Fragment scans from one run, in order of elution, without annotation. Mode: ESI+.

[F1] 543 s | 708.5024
m/z 104.9552 <38> / 117.0576 <32> / 172.9560 <30> / 186.1008 <41> / 186.9716 <43> / 351.2163 <41> / 371.2310 <34> / 380.2316 <54> / 409.2621 <40> / 435.2832 <32> / 438.2875 <40> / 447.2874 <41> / 454.9625 <27> / 466.2992 <29> / 473.9715 <28> / 495.2575 <38> / 496.3248 <37> / 524.3430 <35> / 551.3265 <61> / 554.3700 <51> / 583.8917 <35> / 607.3951 <88> / 608.3860 <38> / 641.4381 <36> / 663.4536 <100> / 664.4587 <48> / 705.4686 <28> / 706.4798 <47>.

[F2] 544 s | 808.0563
m/z 228.9635 <11> / 435.2808 <11> / 438.2734 <10> / 467.2988 <9> / 554.8677 <9> / 709.4854 <9> / 746.2601 <11> / 757.5131 <9> / 768.0291 <10> / 768.7719 <10> / 782.7995 <9> / 786.0315 <9> / 786.2879 <10> / 793.1462 <11> / 793.5474 <14> / 793.7830 <9> / 796.5500 <23> / 796.8065 <30> / 797.0564 <23> / 797.3035 <10> / 804.3117 <10> / 804.5492 <43> / 804.7974 <73> / 805.0524 <60> / 805.2998 <36> / 805.5490 <16> / 805.8091 <15> / 808.0575 <100>.

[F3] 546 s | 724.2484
m/z 685.4374 <100> / 686.4401 <40> / 687.4449 <8> / 709.4830 <9> / 709.7341 <13> / 709.9858 <11> / 710.2345 <5> / 710.4898 <2> / 720.7421 <8> / 720.9915 <5> / 721.2435 <3> / 721.4929 <3> / 724.2468 <41>.

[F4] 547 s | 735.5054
m/z 186.9721 <7> / 196.9717 <7> / 357.8789 <6> / 435.2791 <8> / 438.7846 <8> / 474.3004 <7> / 519.2546 <19> / 709.7355 <9> / 720.4999 <7> / 720.7465 <14> / 720.9829 <10> / 722.2868 <8> / 723.2989 <10> / 723.5019 <7> / 723.7057 <7> / 724.0027 <15> / 724.2448 <22> / 724.5044 <13> / 732.0038 <7> / 732.2395 <7> / 732.4963 <7> / 732.8928 <12> / 733.0923 <7> / 733.2958 <11> / 733.4970 <18> / 733.6848 <8> / 733.8912 <7> / 735.5017 <100>.

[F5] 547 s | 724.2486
m/z 685.4380 <100> / 686.4417 <38> / 687.4429 <9> / 709.4839 <11> / 709.7372 <16> / 709.9902 <15> / 710.2336 <7> / 720.7433 <8> / 720.9948 <7> / 721.2434 <6> / 721.4883 <5> / 724.2487 <52>.

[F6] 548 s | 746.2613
m/z 186.9712 <10> / 214.9474 <8> / 228.9635 <10> / 254.9654 <10> / 583.8909 <8> / 685.4449 <11> / 709.4876 <77> / 709.7392 <92> / 709.9866 <75> / 710.2370 <35> / 710.4954 <14> / 710.7421 <13> / 723.4899 <8> / 723.7452 <10> / 723.9965 <57> / 724.2484 <81> / 724.5001 <66> / 724.7504 <29> / 725.2561 <9> / 730.9734 <10> / 734.9998 <8> / 742.5123 <8> / 742.7614 <11> / 743.7094 <9> / 743.9094 <16> / 744.5190 <10> / 744.7050 <14> / 746.2614 <100>.

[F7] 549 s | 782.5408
m/z 409.2577 <3> / 454.9621 <3> / 467.3063 <2> / 496.3229 <3> / 525.3507 <3> / 583.3900 <3> / 709.7431 <4> / 709.9870 <4> / 710.2350 <4> / 723.9958 <3> / 724.2441 <6> / 724.5013 <5> / 724.7502 <4> / 734.9984 <3> / 735.2543 <3> / 735.7562 <4> / 738.5116 <7> / 738.7582 <7> / 739.0113 <7> / 739.2624 <4> / 746.2590 <3> / 746.5154 <4> / 760.7714 <3> / 768.5182 <3> / 779.2843 <3> / 779.5316 <7> / 779.9227 <3> / 782.5402 <100>.

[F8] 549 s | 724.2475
m/z 438.2788 <2> / 685.4375 <100> / 686.4402 <30> / 687.4461 <8> / 709.4841 <12> / 709.7342 <15> / 709.9863 <21> / 710.2357 <11> / 710.4896 <6> / 720.7458 <9> / 720.9957 <8> / 721.2437 <5> / 721.4891 <4> / 721.6740 <2> / 724.2476 <57>.

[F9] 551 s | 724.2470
m/z 184.8671 <2> / 228.9635 <2> / 519.2578 <2> / 554.8734 <2> / 612.9218 <2> / 685.4376 <100> / 686.4388 <37> / 687.4385 <8> / 703.4543 <2> / 709.4887 <12> / 709.7385 <20> / 709.9886 <15> / 710.2366 <11> / 710.4894 <2> / 720.4819 <2> / 720.7432 <9> / 720.9937 <9> / 721.2399 <7> / 721.4955 <4> / 721.6815 <6> / 722.4869 <2> / 724.2469 <71>.

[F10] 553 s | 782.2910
m/z 184.8625 <7> / 525.3473 <5> / 641.9424 <5> / 670.9564 <5> / 709.9891 <4> / 723.7538 <4> / 723.9828 <4> / 724.2542 <11> / 725.0053 <5> / 735.2563 <7> / 735.5007 <5> / 735.7526 <6> / 738.5119 <9> / 738.7611 <18> / 739.0069 <17> / 739.2590 <9> / 746.5049 <4> / 746.7551 <5> / 750.0225 <4> / 761.7809 <4> / 768.2820 <5> / 779.0283 <4> / 779.2953 <5> / 779.4821 <5> / 779.5242 <5> / 779.7781 <4> / 779.9334 <5> / 782.2905 <100>.

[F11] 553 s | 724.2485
m/z 64.9338 <3> / 104.9571 <4> / 184.8679 <3> / 214.9421 <3> / 228.9676 <3> / 380.2301 <3> / 409.2574 <3> / 496.8211 <3> / 519.2554 <3> / 641.9420 <3> / 685.4388 <100> / 686.4438 <40> / 687.4421 <11> / 688.4481 <3> / 709.2335 <3> / 709.4825 <12> / 709.7349 <16> / 709.9877 <14> / 710.4845 <7> / 720.4942 <3> / 720.7396 <7> / 720.9827 <5> / 721.2446 <7> / 721.4940 <6> / 721.8757 <3> / 722.4004 <2> / 722.4713 <3> / 724.2476 <70>.

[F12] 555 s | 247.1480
m/z 80.9066 <8> / 82.9046 <2> / 83.0191 <4> / 107.0250 <13> / 124.0540 <100> / 125.0556 <9> / 148.0572 <29> / 165.0865 <8> / 184.8667 <6> / 189.0899 <5>.

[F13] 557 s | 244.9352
m/z 80.9072 <18> / 82.9048 <5> / 83.0195 <7> / 104.9571 <3> / 107.0250 <7> / 124.0540 <100> / 125.0556 <5> / 148.0568 <22> / 165.0861 <12> / 184.8635 <4> / 189.0880 <2>.

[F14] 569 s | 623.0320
m/z 214.9469 <4> / 228.9633 <19> / 269.9204 <5> / 287.9331 <5> / 289.9304 <7> / 291.9246 <7> / 311.9334 <4> / 331.9432 <13> / 333.9398 <4> / 349.9523 <5> / 351.9493 <8> / 353.9446 <4> / 371.9560 <4> / 373.9556 <5> / 393.9625 <23> / 395.9565 <5> / 411.9749 <4> / 413.9700 <13> / 415.9647 <15> / 455.9813 <23> / 457.9782 <5> / 475.9898 <25> / 477.9841 <39> / 478.9845 <4> / 540.0032 <100> / 541.0050 <13> / 558.0148 <33> / 623.0323 <83>.

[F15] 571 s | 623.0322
m/z 125.9598 <4> / 238.9182 <4> / 269.9232 <5> / 287.9339 <5> / 289.9290 <9> / 290.9120 <5> / 291.9225 <4> / 309.9372 <4> / 311.9352 <4> / 331.9424 <15> / 333.9378 <4> / 351.9494 <9> / 352.9341 <5> / 353.9444 <5> / 373.9531 <5> / 391.9677 <4> / 393.9619 <25> / 413.9686 <15> / 415.9668 <16> / 455.9815 <20> / 457.9773 <7> / 475.9888 <23> / 477.9846 <47> / 540.0031 <100> / 541.0039 <10> / 558.0144 <37> / 623.0314 <88>.

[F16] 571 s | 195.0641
m/z 70.9149 <17> / 72.8949 <36> / 83.0206 <2> / 88.9294 <4> / 90.9092 <12> / 110.0361 <9> / 111.9496 <8> / 113.9171 <2> / 114.9132 <14> / 116.9381 <7> / 123.0093 <4> / 129.9635 <4> / 130.9301 <7> / 131.9302 <4> / 132.9268 <100> / 133.9284 <3> / 134.9282 <3> / 138.0359 <26> / 142.9233 <25> / 148.9426 <6> / 149.9426 <7> / 150.9398 <93> / 152.9417 <3> / 154.0453 <3> / 155.9459 <14> / 168.9533 <10> / 173.9590 <8> / 195.0635 <8>.

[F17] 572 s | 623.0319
m/z 269.9203 <6> / 287.9331 <5> / 289.9285 <9> / 290.9130 <5> / 291.9250 <4> / 329.9482 <5> / 331.9415 <14> / 351.9494 <10> / 353.9442 <8> / 373.9558 <5> / 393.9639 <23> / 395.9597 <5> / 413.9685 <13> / 415.9661 <15> / 455.9812 <20> / 457.9773 <7> / 475.9898 <26> / 477.9840 <42> / 478.9838 <4> / 540.0035 <100> / 541.0057 <9> / 558.0158 <41> / 559.0167 <4> / 623.0320 <86>.

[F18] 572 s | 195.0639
m/z 70.9152 <17> / 72.8947 <30> / 88.9294 <4> / 90.9093 <11> / 100.9069 <3> / 110.0369 <7> / 111.9495 <12> / 114.9134 <12> / 116.9375 <7> / 123.0104 <3> / 129.9628 <5> / 130.9306 <7> / 131.9304 <4> / 132.9266 <100> / 134.9290 <2> / 138.0354 <24> / 142.9238 <26> / 148.9439 <9> / 150.9397 <88> / 151.9432 <3> / 152.9405 <2> / 155.9455 <14> / 168.9527 <11> / 173.9583 <11> / 195.0637 <6>.

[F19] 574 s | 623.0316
m/z 245.9178 <4> / 269.9197 <6> / 287.9333 <5> / 289.9289 <7> / 290.9134 <5> / 291.9243 <5> / 309.9369 <4> / 311.9351 <5> / 329.9462 <4> / 331.9427 <12> / 333.9384 <5> / 351.9497 <10> / 353.9448 <5> / 373.9526 <4> / 393.9623 <27> / 395.9606 <5> / 413.9688 <15> / 415.9643 <12> / 455.9814 <21> / 457.9781 <6> / 475.9882 <24> / 477.9846 <41> / 478.9829 <4> / 540.0027 <100> / 541.0070 <9> / 558.0133 <33> / 559.0165 <4> / 623.0307 <81>.

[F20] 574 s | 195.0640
m/z 70.9149 <17> / 72.8949 <30> / 88.9296 <3> / 90.9090 <12> / 100.9064 <2> / 108.9223 <3> / 110.0359 <5> / 111.9497 <10> / 114.9131 <16> / 116.9381 <5> / 123.0095 <3> / 129.9623 <5> / 130.9308 <7> / 132.9267 <100> / 133.9284 <2> / 138.0352 <21> / 140.9274 <2> / 142.9237 <24> / 148.9439 <9> / 150.9397 <94> / 151.9420 <2> / 155.9457 <13> / 168.9521 <13> / 173.9591 <11> / 195.0638 <6>.

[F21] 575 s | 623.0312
m/z 125.9590 <4> / 267.9235 <4> / 287.9321 <4> / 289.9278 <8> / 290.9142 <4> / 291.9239 <4> / 329.9458 <4> / 331.9412 <13> / 333.9369 <4> / 349.9531 <4> / 351.9499 <9> / 353.9447 <4> / 373.9562 <5> / 391.9683 <4> / 393.9618 <22> / 395.9581 <4> / 413.9705 <14> / 415.9649 <14> / 455.9822 <20> / 457.9783 <6> / 475.9887 <22> / 477.9839 <36> / 478.9815 <4> / 540.0037 <100> / 541.0051 <10> / 558.0151 <32> / 559.0159 <4> / 623.0317 <81>.

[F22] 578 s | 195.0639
m/z 70.9151 <20> / 72.8948 <30> / 83.0201 <3> / 88.9298 <3> / 90.9093 <13> / 100.9072 <2> / 108.9229 <2> / 110.0366 <10> / 111.9502 <11> / 114.9134 <13> / 116.9378 <3> / 123.0092 <6> / 129.9631 <4> / 130.9315 <7> / 132.9267 <100> / 133.9277 <2> / 138.0353 <34> / 140.9271 <2> / 142.9238 <26> / 148.9445 <6> / 150.9399 <92> / 151.9426 <3> / 155.9457 <13> / 168.9528 <13> / 173.9585 <9> / 195.0638 <9>.

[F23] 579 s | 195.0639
m/z 70.9151 <24> / 72.8948 <40> / 83.0199 <3> / 88.9295 <6> / 90.9090 <13> / 98.9377 <2> / 100.9071 <4> / 109.0047 <2> / 110.0361 <13> / 111.9496 <12> / 114.9135 <13> / 116.9376 <2> / 123.0093 <7> / 129.9636 <4> / 130.9312 <7> / 132.9267 <100> / 133.9277 <2> / 138.0353 <48> / 140.9277 <3> / 142.9238 <29> / 148.9444 <8> / 150.9399 <96> / 151.9425 <2> / 154.0455 <2> / 155.9460 <12> / 168.9523 <12> / 173.9587 <10> / 195.0634 <11>.

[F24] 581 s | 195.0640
m/z 70.0224 <2> / 70.9150 <19> / 72.8947 <31> / 83.0202 <4> / 88.9292 <3> / 90.9090 <10> / 98.9373 <2> / 100.9065 <3> / 110.0356 <12> / 111.9494 <12> / 114.9132 <11> / 123.0098 <9> / 129.9627 <3> / 130.9311 <6> / 132.9266 <100> / 133.9293 <2> / 138.0353 <52> / 142.9240 <29> / 148.9439 <6> / 150.9397 <87> / 154.0445 <3> / 155.9456 <13> / 168.9518 <8> / 173.9583 <10> / 195.0635 <12>.

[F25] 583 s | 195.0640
m/z 70.0220 <2> / 70.9000 <3> / 70.9151 <20> / 72.8948 <33> / 83.0216 <5> / 88.9299 <4> / 90.9090 <10> / 100.9068 <3> / 109.0038 <3> / 110.0360 <17> / 111.9498 <8> / 114.9133 <11> / 123.0094 <11> / 129.9622 <3> / 130.9314 <9> / 132.9269 <100> / 138.0354 <64> / 139.0378 <3> / 142.9239 <24> / 148.9439 <7> / 150.9400 <88> / 151.9410 <2> / 154.0446 <3> / 155.9459 <12> / 168.9528 <9> / 173.9590 <7> / 195.0641 <14>.

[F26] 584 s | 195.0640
m/z 70.0225 <3> / 70.8998 <3> / 70.9152 <23> / 72.8949 <43> / 83.0204 <6> / 88.9285 <5> / 90.9090 <13> / 98.0234 <3> / 98.9372 <3> / 100.9061 <3> / 109.0050 <4> / 110.0359 <26> / 111.0202 <3> / 111.9493 <11> / 114.9130 <15> / 123.0096 <15> / 129.9628 <3> / 130.9319 <7> / 132.9268 <100> / 138.0354 <93> / 139.0379 <4> / 142.9232 <31> / 148.9433 <7> / 150.9397 <97> / 155.9458 <13> / 168.9522 <13> / 173.9582 <9> / 195.0641 <25>.

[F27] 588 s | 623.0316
m/z 125.9591 <5> / 269.9205 <5> / 287.9321 <4> / 289.9289 <9> / 290.9131 <5> / 291.9239 <4> / 309.9384 <4> / 311.9347 <4> / 329.9447 <5> / 331.9410 <13> / 333.9369 <4> / 351.9481 <11> / 352.9355 <3> / 353.9443 <5> / 373.9544 <5> / 393.9623 <27> / 395.9567 <4> / 413.9690 <17> / 415.9651 <16> / 455.9813 <22> / 457.9777 <7> / 475.9880 <26> / 477.9842 <40> / 478.9838 <3> / 540.0034 <100> / 541.0053 <10> / 558.0144 <34> / 623.0312 <80>.

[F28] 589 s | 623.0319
m/z 125.9586 <5> / 269.9212 <6> / 287.9328 <5> / 289.9284 <8> / 290.9121 <6> / 291.9235 <5> / 309.9369 <4> / 329.9466 <5> / 331.9413 <15> / 333.9363 <5> / 351.9489 <9> / 352.9321 <4> / 353.9446 <6> / 373.9552 <6> / 391.9668 <4> / 393.9621 <28> / 395.9578 <5> / 413.9693 <17> / 415.9648 <14> / 455.9817 <23> / 457.9799 <6> / 475.9888 <25> / 477.9840 <41> / 478.9780 <4> / 540.0034 <100> / 541.0054 <9> / 558.0144 <35> / 623.0311 <77>.

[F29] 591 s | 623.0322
m/z 125.9592 <5> / 269.9203 <6> / 274.9154 <5> / 287.9331 <5> / 289.9290 <9> / 290.9119 <6> / 291.9243 <5> / 311.9342 <5> / 329.9458 <5> / 331.9418 <15> / 333.9373 <4> / 349.9533 <4> / 351.9491 <10> / 353.9441 <6> / 373.9545 <5> / 393.9622 <27> / 395.9594 <5> / 413.9684 <17> / 415.9647 <15> / 455.9809 <22> / 457.9786 <7> / 475.9889 <25> / 477.9843 <45> / 478.9810 <5> / 540.0038 <100> / 541.0057 <8> / 558.0153 <35> / 623.0312 <80>.

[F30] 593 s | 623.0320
m/z 125.9586 <4> / 204.9516 <4> / 269.9201 <6> / 287.9319 <6> / 289.9282 <9> / 290.9120 <5> / 291.9232 <5> / 309.9380 <4> / 329.9456 <4> / 331.9415 <13> / 333.9373 <5> / 351.9498 <10> / 352.9335 <4> / 353.9439 <5> / 373.9543 <6> / 393.9616 <23> / 395.9573 <5> / 413.9694 <16> / 415.9648 <14> / 455.9819 <21> / 457.9790 <7> / 475.9885 <24> / 477.9846 <40> / 478.9843 <4> / 540.0035 <100> / 541.0048 <9> / 558.0149 <33> / 623.0319 <78>.

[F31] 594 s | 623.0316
m/z 125.9589 <4> / 269.9207 <4> / 287.9321 <5> / 289.9284 <8> / 290.9113 <6> / 291.9234 <4> / 311.9337 <4> / 329.9457 <5> / 331.9414 <12> / 333.9379 <4> / 351.9492 <9> / 352.9348 <4> / 353.9443 <5> / 373.9545 <5> / 391.9674 <4> / 393.9617 <24> / 395.9577 <4> / 413.9695 <16> / 415.9647 <15> / 455.9807 <20> / 457.9786 <6> / 475.9883 <24> / 477.9843 <40> / 478.9806 <4> / 540.0035 <100> / 541.0058 <9> / 558.0149 <32> / 623.0318 <73>.

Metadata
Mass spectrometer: impact HD
Time: 96 h
Run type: medium control
Medium: Nutrient Broth
Material: bacterial culture extract
Dataset: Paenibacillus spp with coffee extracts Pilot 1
